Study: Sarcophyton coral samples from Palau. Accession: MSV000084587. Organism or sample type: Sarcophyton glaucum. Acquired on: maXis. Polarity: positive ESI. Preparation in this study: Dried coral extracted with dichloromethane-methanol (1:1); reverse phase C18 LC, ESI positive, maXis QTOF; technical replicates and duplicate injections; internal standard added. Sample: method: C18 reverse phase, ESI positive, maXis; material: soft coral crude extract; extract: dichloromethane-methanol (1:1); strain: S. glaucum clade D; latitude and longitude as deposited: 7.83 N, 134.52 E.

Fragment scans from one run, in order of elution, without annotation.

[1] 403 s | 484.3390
136.0449 : 3%;
146.9816 : 13%;
150.0629 : 2%;
175.0867 : 1%;
206.1340 : 2%;
220.1459 : 1%;
276.2140 : 2%;
346.2989 : 1%;
360.3148 : 35%;
361.3169 : 8%;
409.2903 : 19%;
410.2976 : 10%;
411.3071 : 1%;
484.3394 : 100%

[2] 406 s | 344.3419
74.0229 : 89%;
105.0374 : 18%;
107.0532 : 19%;
131.0571 : 19%;
133.0732 : 23%;
145.0751 : 36%;
149.0696 : 41%;
159.0907 : 20%;
161.0725 : 17%;
171.0938 : 19%;
175.0883 : 51%;
283.1918 : 22%;
342.2334 : 20%;
344.3418 : 100%

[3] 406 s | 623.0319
289.9298 : 5%;
323.1855 : 11%;
331.9420 : 9%;
351.9503 : 6%;
393.9626 : 16%;
413.9685 : 9%;
415.9648 : 9%;
455.9821 : 14%;
475.9893 : 16%;
477.9847 : 28%;
540.0038 : 75%;
541.0057 : 9%;
558.0148 : 21%;
623.0317 : 100%

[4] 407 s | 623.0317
289.9285 : 5%;
331.9427 : 6%;
351.9495 : 5%;
393.9622 : 16%;
395.9608 : 4%;
413.9690 : 9%;
415.9668 : 10%;
455.9823 : 14%;
475.9890 : 17%;
477.9850 : 27%;
540.0042 : 80%;
541.0072 : 9%;
558.0156 : 27%;
623.0318 : 100%

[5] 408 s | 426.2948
84.9932 : 15%;
138.0247 : 6%;
139.0329 : 4%;
144.0755 : 3%;
152.0407 : 3%;
166.0569 : 4%;
208.1094 : 3%;
267.2516 : 2%;
346.2979 : 6%;
362.2927 : 21%;
363.2967 : 4%;
369.2898 : 4%;
411.2706 : 3%;
426.2944 : 100%

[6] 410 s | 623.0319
289.9279 : 4%;
331.9424 : 8%;
351.9502 : 5%;
393.9625 : 14%;
413.9691 : 9%;
415.9655 : 9%;
455.9827 : 15%;
457.9779 : 4%;
475.9886 : 17%;
477.9853 : 31%;
540.0036 : 81%;
541.0034 : 8%;
558.0145 : 25%;
623.0316 : 100%

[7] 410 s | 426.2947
84.9928 : 100%;
95.0494 : 9%;
133.0725 : 18%;
145.0745 : 10%;
159.0931 : 10%;
197.1155 : 12%;
211.1287 : 10%;
239.1605 : 10%;
267.2556 : 11%;
362.2944 : 16%;
367.1776 : 11%;
369.2910 : 25%;
424.3094 : 11%;
426.2949 : 96%

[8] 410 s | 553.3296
121.0713 : 50%;
143.0584 : 43%;
145.0744 : 49%;
157.0753 : 60%;
169.0769 : 57%;
171.0932 : 60%;
181.0789 : 49%;
183.0941 : 44%;
196.1027 : 48%;
197.1105 : 60%;
209.1109 : 50%;
211.1280 : 100%;
235.1297 : 44%;
553.3299 : 65%

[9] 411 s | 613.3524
105.0378 : 54%;
119.0547 : 54%;
121.0712 : 75%;
133.0738 : 71%;
143.0578 : 65%;
145.0742 : 60%;
149.0697 : 76%;
157.0753 : 90%;
169.0779 : 57%;
171.0924 : 64%;
211.1291 : 64%;
223.1301 : 59%;
237.1475 : 62%;
553.3253 : 100%

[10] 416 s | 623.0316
289.9302 : 5%;
331.9427 : 9%;
351.9514 : 7%;
393.9622 : 16%;
413.9696 : 11%;
415.9655 : 11%;
455.9825 : 15%;
457.9754 : 4%;
475.9889 : 20%;
477.9848 : 34%;
540.0038 : 81%;
541.0061 : 10%;
558.0142 : 25%;
623.0315 : 100%

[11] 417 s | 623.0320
289.9293 : 5%;
331.9427 : 8%;
351.9510 : 7%;
393.9627 : 16%;
413.9706 : 11%;
415.9651 : 10%;
455.9822 : 16%;
457.9785 : 5%;
475.9892 : 15%;
477.9846 : 32%;
540.0040 : 84%;
541.0070 : 9%;
558.0150 : 27%;
623.0323 : 100%

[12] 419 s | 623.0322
331.9433 : 9%;
351.9503 : 6%;
393.9626 : 16%;
413.9711 : 11%;
415.9654 : 9%;
455.9813 : 16%;
457.9769 : 6%;
475.9890 : 19%;
477.9850 : 30%;
478.9813 : 4%;
540.0034 : 82%;
541.0056 : 10%;
558.0141 : 26%;
623.0320 : 100%

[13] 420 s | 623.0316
289.9292 : 5%;
331.9420 : 8%;
351.9500 : 8%;
393.9627 : 19%;
413.9702 : 10%;
415.9661 : 11%;
455.9821 : 17%;
457.9768 : 5%;
475.9893 : 20%;
477.9844 : 32%;
540.0040 : 83%;
541.0053 : 10%;
558.0148 : 26%;
623.0309 : 100%

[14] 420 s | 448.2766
119.0490 : 1%;
121.0741 : 1%;
134.0680 : 8%;
156.0532 : 23%;
157.0572 : 2%;
184.0484 : 4%;
202.0639 : 27%;
203.0661 : 4%;
287.1841 : 25%;
288.1878 : 4%;
289.1920 : 2%;
359.1764 : 2%;
389.2284 : 2%;
448.2764 : 100%

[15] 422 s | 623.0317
289.9294 : 5%;
331.9433 : 8%;
351.9499 : 5%;
393.9616 : 13%;
413.9696 : 9%;
415.9647 : 11%;
455.9818 : 14%;
457.9773 : 5%;
475.9883 : 16%;
477.9848 : 31%;
540.0034 : 77%;
541.0077 : 8%;
558.0144 : 26%;
623.0317 : 100%

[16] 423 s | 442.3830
84.9929 : 73%;
85.9965 : 3%;
111.0837 : 2%;
144.0746 : 10%;
281.2681 : 5%;
383.3068 : 19%;
384.3117 : 4%;
442.3832 : 100%

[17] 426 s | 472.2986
315.2163 : 4%;
412.2755 : 68%;
413.2787 : 22%;
414.2830 : 3%;
472.2989 : 100%

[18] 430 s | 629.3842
135.0518 : 21%;
145.0733 : 23%;
151.0847 : 22%;
163.0501 : 100%;
173.1090 : 23%;
175.0516 : 24%;
177.0689 : 38%;
269.1746 : 27%;
279.1585 : 28%;
297.1744 : 82%;
315.1834 : 49%;
325.2022 : 55%;
327.2198 : 22%;
627.3915 : 27%

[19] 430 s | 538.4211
86.0612 : 8%;
104.0747 : 100%;
105.0774 : 5%;
124.9703 : 18%;
166.0400 : 4%;
184.0512 : 76%;
185.0554 : 3%;
538.4204 : 83%

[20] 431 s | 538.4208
86.0611 : 11%;
104.0745 : 100%;
105.0779 : 6%;
124.9704 : 16%;
184.0511 : 73%;
185.0547 : 5%;
538.4206 : 71%

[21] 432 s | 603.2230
483.2123 : 11%;
498.2022 : 58%;
499.2072 : 68%;
500.2137 : 29%;
501.2201 : 12%;
520.2091 : 7%;
526.1984 : 14%;
527.2041 : 79%;
528.2084 : 31%;
529.2056 : 13%;
543.2006 : 11%;
544.2062 : 15%;
548.2018 : 6%;
603.2238 : 100%

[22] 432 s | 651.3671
149.0693 : 7%;
175.0887 : 7%;
337.1668 : 100%;
338.1697 : 26%;
339.1767 : 8%;
343.1830 : 23%;
344.1876 : 27%;
349.2005 : 30%;
355.1789 : 12%;
361.1957 : 14%;
362.1997 : 10%;
575.3119 : 10%;
635.3319 : 7%;
651.3647 : 8%

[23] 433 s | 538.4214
86.0617 : 10%;
104.0748 : 100%;
105.0781 : 6%;
124.9705 : 16%;
184.0507 : 71%;
185.0542 : 3%;
538.4208 : 68%

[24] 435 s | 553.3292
121.0350 : 42%;
121.0713 : 51%;
133.0732 : 48%;
157.0753 : 49%;
169.0771 : 48%;
171.0927 : 48%;
181.0777 : 33%;
183.0935 : 36%;
195.0952 : 38%;
196.1028 : 53%;
197.1097 : 45%;
211.1279 : 100%;
319.1924 : 54%;
553.3297 : 77%

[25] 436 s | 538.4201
86.0618 : 7%;
104.0749 : 100%;
105.0779 : 5%;
124.9705 : 16%;
184.0513 : 95%;
185.0557 : 6%;
535.3345 : 3%;
538.4240 : 62%

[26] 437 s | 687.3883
311.1501 : 19%;
325.1295 : 51%;
339.1457 : 22%;
339.1794 : 24%;
341.1982 : 17%;
343.1754 : 37%;
353.1617 : 18%;
355.1779 : 100%;
356.1820 : 35%;
357.1919 : 33%;
371.1723 : 55%;
373.1888 : 32%;
685.4025 : 57%;
687.3920 : 86%

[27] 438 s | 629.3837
133.0726 : 11%;
149.0327 : 14%;
151.0855 : 14%;
163.0508 : 100%;
164.0534 : 11%;
175.0520 : 19%;
177.0675 : 23%;
189.0689 : 12%;
217.1023 : 14%;
251.1624 : 14%;
269.1739 : 16%;
279.1606 : 16%;
297.1731 : 55%;
315.1828 : 38%

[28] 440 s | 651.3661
147.0900 : 4%;
149.0693 : 3%;
163.0495 : 3%;
175.0879 : 3%;
184.0531 : 3%;
285.2091 : 3%;
301.2024 : 3%;
337.1662 : 100%;
338.1698 : 25%;
339.1770 : 6%;
355.1769 : 11%;
360.2041 : 5%;
649.3745 : 4%;
651.3702 : 6%

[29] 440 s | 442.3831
99.0106 : 100%;
100.0147 : 8%;
158.0921 : 5%;
383.3083 : 3%;
442.3822 : 42%

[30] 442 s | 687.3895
311.1498 : 20%;
325.1297 : 60%;
339.1457 : 14%;
341.1967 : 20%;
343.1776 : 30%;
353.1632 : 18%;
355.1775 : 100%;
356.1844 : 29%;
357.1921 : 36%;
371.1756 : 32%;
373.1932 : 22%;
387.1685 : 18%;
685.3769 : 62%;
687.3889 : 77%

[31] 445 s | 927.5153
184.0500 : 4%;
424.3159 : 3%;
499.3565 : 2%;
500.3616 : 1%;
651.2997 : 7%;
652.3073 : 2%;
659.3659 : 1%;
679.3325 : 5%;
680.3342 : 2%;
766.4596 : 1%;
923.5417 : 1%;
924.5532 : 1%;
925.5583 : 13%;
927.5144 : 100%

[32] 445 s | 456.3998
84.9929 : 59%;
85.9970 : 3%;
144.0750 : 10%;
295.2840 : 3%;
397.3231 : 17%;
398.3257 : 5%;
456.3993 : 100%

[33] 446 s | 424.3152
136.0454 : 7%;
150.0628 : 5%;
178.0975 : 2%;
206.1297 : 2%;
220.1481 : 3%;
248.1839 : 1%;
276.2169 : 1%;
290.2325 : 1%;
346.2975 : 1%;
360.3138 : 15%;
361.3172 : 3%;
409.2908 : 3%;
410.2938 : 1%;
424.3153 : 100%

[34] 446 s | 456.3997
84.9929 : 66%;
85.9964 : 4%;
144.0746 : 10%;
295.2859 : 3%;
397.3231 : 17%;
398.3256 : 5%;
456.3990 : 100%

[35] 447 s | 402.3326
108.0159 : 12%;
338.3310 : 100%;
339.3342 : 20%

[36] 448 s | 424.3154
109.0182 : 1%;
136.0455 : 6%;
150.0629 : 5%;
178.0966 : 3%;
206.1309 : 2%;
220.1479 : 3%;
248.1823 : 1%;
290.2316 : 1%;
346.2991 : 2%;
360.3140 : 16%;
361.3183 : 3%;
409.2903 : 3%;
422.2993 : 2%;
424.3151 : 100%

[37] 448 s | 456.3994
84.9930 : 68%;
85.9966 : 3%;
144.0748 : 10%;
295.2863 : 3%;
397.3235 : 17%;
398.3278 : 5%;
456.3994 : 100%

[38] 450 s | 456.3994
84.9930 : 69%;
85.9961 : 4%;
144.0751 : 12%;
295.2868 : 3%;
397.3224 : 18%;
398.3270 : 3%;
456.3993 : 100%

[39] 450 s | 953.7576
93.0203 : 22%;
99.0846 : 4%;
184.0515 : 7%;
327.3140 : 14%;
345.3258 : 100%;
346.3295 : 25%;
347.3305 : 6%;
419.3037 : 7%;
423.3460 : 8%;
424.3427 : 5%;
478.3834 : 6%;
499.3558 : 19%;
500.3580 : 9%;
639.4007 : 6%

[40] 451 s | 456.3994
84.9929 : 79%;
85.9967 : 5%;
144.0762 : 9%;
397.3234 : 16%;
398.3262 : 4%;
456.3999 : 100%

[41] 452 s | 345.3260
105.0389 : 38%;
107.0540 : 35%;
109.0698 : 19%;
121.0710 : 34%;
145.0751 : 35%;
147.0906 : 31%;
149.0706 : 21%;
157.0751 : 24%;
159.0926 : 23%;
171.0934 : 22%;
172.0771 : 100%;
181.0822 : 25%;
343.1785 : 20%;
343.2164 : 29%

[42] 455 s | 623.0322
331.9429 : 9%;
351.9501 : 8%;
393.9620 : 18%;
413.9694 : 12%;
415.9652 : 11%;
455.9825 : 16%;
457.9780 : 5%;
475.9887 : 16%;
477.9854 : 28%;
540.0040 : 82%;
541.0062 : 7%;
558.0151 : 27%;
621.3887 : 7%;
623.0322 : 100%

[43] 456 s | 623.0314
331.9438 : 8%;
351.9500 : 6%;
393.9640 : 17%;
413.9710 : 9%;
415.9665 : 9%;
455.9824 : 15%;
457.9803 : 5%;
475.9900 : 15%;
477.9845 : 30%;
540.0037 : 81%;
541.0063 : 9%;
558.0139 : 25%;
621.3918 : 4%;
623.0312 : 100%

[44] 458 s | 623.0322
331.9417 : 8%;
351.9503 : 5%;
393.9621 : 14%;
413.9711 : 10%;
415.9655 : 10%;
455.9819 : 15%;
457.9782 : 4%;
475.9891 : 17%;
477.9851 : 29%;
540.0035 : 81%;
541.0054 : 8%;
558.0156 : 26%;
621.3909 : 4%;
623.0317 : 100%

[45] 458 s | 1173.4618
587.2281 : 100%;
588.2310 : 38%;
589.2416 : 24%;
590.2460 : 7%

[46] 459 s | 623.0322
289.9285 : 5%;
331.9428 : 9%;
351.9500 : 6%;
393.9620 : 18%;
413.9704 : 10%;
415.9662 : 11%;
455.9812 : 16%;
457.9795 : 5%;
475.9891 : 18%;
477.9842 : 28%;
540.0037 : 80%;
541.0067 : 9%;
558.0143 : 28%;
623.0315 : 100%

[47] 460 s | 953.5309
347.0854 : 1%;
651.2994 : 9%;
652.3041 : 3%;
653.3062 : 1%;
705.3474 : 4%;
706.3488 : 1%;
791.4789 : 2%;
792.4801 : 1%;
953.5316 : 100%

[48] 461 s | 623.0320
289.9290 : 5%;
331.9431 : 7%;
351.9503 : 6%;
393.9621 : 16%;
413.9700 : 11%;
415.9651 : 10%;
455.9822 : 14%;
457.9795 : 5%;
475.9881 : 15%;
477.9846 : 28%;
540.0038 : 75%;
541.0062 : 9%;
558.0156 : 25%;
623.0316 : 100%

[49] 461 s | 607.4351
91.0195 : 21%;
105.0371 : 16%;
121.0709 : 19%;
133.0726 : 23%;
145.0747 : 27%;
147.0888 : 18%;
173.1096 : 15%;
199.1264 : 19%;
267.1934 : 16%;
285.2064 : 24%;
305.1971 : 100%;
306.2020 : 19%;
359.2484 : 17%;
607.4364 : 38%

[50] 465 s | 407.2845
98.9505 : 100%;
154.9838 : 90%;
155.9874 : 4%;
157.0763 : 5%;
180.0750 : 4%;
189.0836 : 5%;
191.0837 : 11%

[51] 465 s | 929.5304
184.0511 : 1%;
491.2591 : 1%;
517.2771 : 1%;
566.5492 : 1%;
653.3163 : 7%;
654.3209 : 3%;
655.3258 : 1%;
679.3345 : 5%;
680.3369 : 2%;
767.4716 : 2%;
768.4793 : 1%;
929.5296 : 100%

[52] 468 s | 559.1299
133.0707 : 4%;
135.0886 : 5%;
161.1094 : 3%;
225.0318 : 5%;
287.0002 : 6%;
301.0434 : 4%;
329.2019 : 5%;
357.0611 : 8%;
457.2879 : 18%;
458.2961 : 7%;
459.3025 : 5%;
471.2990 : 4%;
557.3740 : 4%;
559.1293 : 100%

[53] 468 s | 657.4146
323.1864 : 11%;
325.1676 : 12%;
339.1828 : 67%;
340.1882 : 42%;
341.1968 : 53%;
342.2015 : 11%;
343.2112 : 16%;
355.1767 : 53%;
357.1946 : 36%;
371.1731 : 24%;
373.1904 : 12%;
654.5671 : 18%;
655.3977 : 71%;
657.4122 : 100%

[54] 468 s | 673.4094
311.1499 : 29%;
325.1295 : 100%;
326.1331 : 21%;
326.1744 : 21%;
339.1462 : 23%;
339.1814 : 39%;
341.1965 : 37%;
355.1783 : 87%;
356.1804 : 22%;
357.1924 : 42%;
371.1736 : 86%;
372.1767 : 29%;
373.1878 : 25%;
671.3921 : 63%

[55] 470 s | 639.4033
186.0422 : 6%;
262.2372 : 6%;
324.1951 : 52%;
325.2029 : 26%;
338.1743 : 100%;
339.1806 : 40%;
340.1886 : 7%;
353.1625 : 7%;
355.1789 : 6%;
357.1946 : 5%;
500.4816 : 8%;
518.4912 : 11%;
637.3987 : 7%;
639.4030 : 99%

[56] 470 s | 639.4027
186.0440 : 6%;
262.2373 : 5%;
323.1857 : 3%;
324.1944 : 43%;
325.2016 : 28%;
326.2072 : 4%;
338.1748 : 100%;
339.1803 : 51%;
340.1842 : 8%;
357.1958 : 6%;
500.4791 : 9%;
518.4902 : 6%;
637.3899 : 6%;
639.4036 : 74%

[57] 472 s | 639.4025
186.0437 : 4%;
262.2354 : 4%;
323.1851 : 5%;
324.1938 : 27%;
325.2003 : 11%;
338.1744 : 100%;
339.1805 : 58%;
340.1837 : 11%;
355.1783 : 3%;
357.1914 : 5%;
500.4786 : 5%;
518.4908 : 7%;
637.3862 : 3%;
639.4021 : 50%

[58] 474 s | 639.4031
262.2379 : 8%;
323.1859 : 6%;
324.1944 : 29%;
325.1982 : 14%;
337.1625 : 6%;
338.1736 : 100%;
339.1805 : 43%;
340.1838 : 9%;
355.1761 : 6%;
357.1919 : 5%;
500.4817 : 17%;
518.4915 : 12%;
637.3906 : 6%;
639.4044 : 60%

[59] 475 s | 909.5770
184.0521 : 2%;
441.2173 : 2%;
459.3024 : 18%;
460.3050 : 5%;
473.2484 : 5%;
501.2416 : 5%;
502.2469 : 3%;
849.5547 : 7%;
850.5598 : 5%;
851.5523 : 2%;
905.5302 : 4%;
906.5350 : 10%;
907.5386 : 4%;
909.5756 : 100%

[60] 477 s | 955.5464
333.2306 : 1%;
517.2755 : 1%;
679.3313 : 11%;
680.3344 : 3%;
681.3361 : 1%;
793.4912 : 1%;
794.4970 : 1%;
955.5460 : 100%
